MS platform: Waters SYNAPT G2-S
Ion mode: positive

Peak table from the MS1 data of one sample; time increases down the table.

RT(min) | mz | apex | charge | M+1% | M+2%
14.29 | 732.543 | 3.5e2 | - | - | -
14.30 | 281.055 | 4.7e2 | - | - | -
14.30 | 675.526 | 4.4e2 | - | - | -
14.30 | 747.560 | 3.9e2 | - | - | -
14.30 | 565.392 | 3.7e2 | - | - | -
14.30 | 670.575 | 3.2e2 | - | - | -
14.30 | 747.540 | 3.1e2 | - | - | -
14.30 | 241.123 | 3.0e2 | - | - | -
14.30 | 733.591 | 2.7e2 | - | - | -
14.31 | 678.490 | 3.7e2 | - | - | -
14.31 | 613.069 | 3.6e2 | - | - | -
14.31 | 200.148 | 3.3e2 | - | - | -
14.31 | 872.196 | 2.6e2 | - | - | -
14.31 | 427.290 | 4.4e2 | - | - | -
14.31 | 479.402 | 4.2e2 | - | - | -
14.32 | 429.096 | 4.8e2 | - | - | -
14.32 | 886.739 | 4.0e2 | - | - | -
14.32 | 356.076 | 3.8e2 | - | - | -
14.32 | 746.553 | 3.2e2 | - | - | -
14.32 | 703.558 | 2.9e2 | - | - | -
14.32 | 403.117 | 2.7e2 | - | - | -
14.32 | 281.107 | 2.3e2 | - | - | -
14.33 | 485.311 | 5.9e2 | - | - | -
14.33 | 720.547 | 3.7e2 | - | - | -
14.33 | 664.466 | 3.7e2 | - | - | -
14.33 | 932.769 | 3.6e2 | - | - | -
14.33 | 904.730 | 3.0e2 | - | - | -
14.33 | 111.080 | 2.9e2 | - | - | -
14.33 | 351.105 | 2.7e2 | - | - | -
14.33 | 904.748 | 5.3e2 | - | - | -
14.33 | 703.504 | 4.5e2 | - | - | -
14.33 | 241.071 | 2.8e2 | - | - | -
14.33 | 225.115 | 2.4e2 | - | - | -
14.35 | 473.332 | 4.7e2 | - | - | -
14.35 | 164.130 | 2.5e2 | - | - | -
14.35 | 473.308 | 5.7e2 | - | - | -
14.35 | 387.144 | 5.6e2 | - | - | -
14.35 | 457.356 | 5.0e2 | - | - | -
14.35 | 635.507 | 4.4e2 | - | - | -
14.35 | 476.175 | 3.7e2 | - | - | -
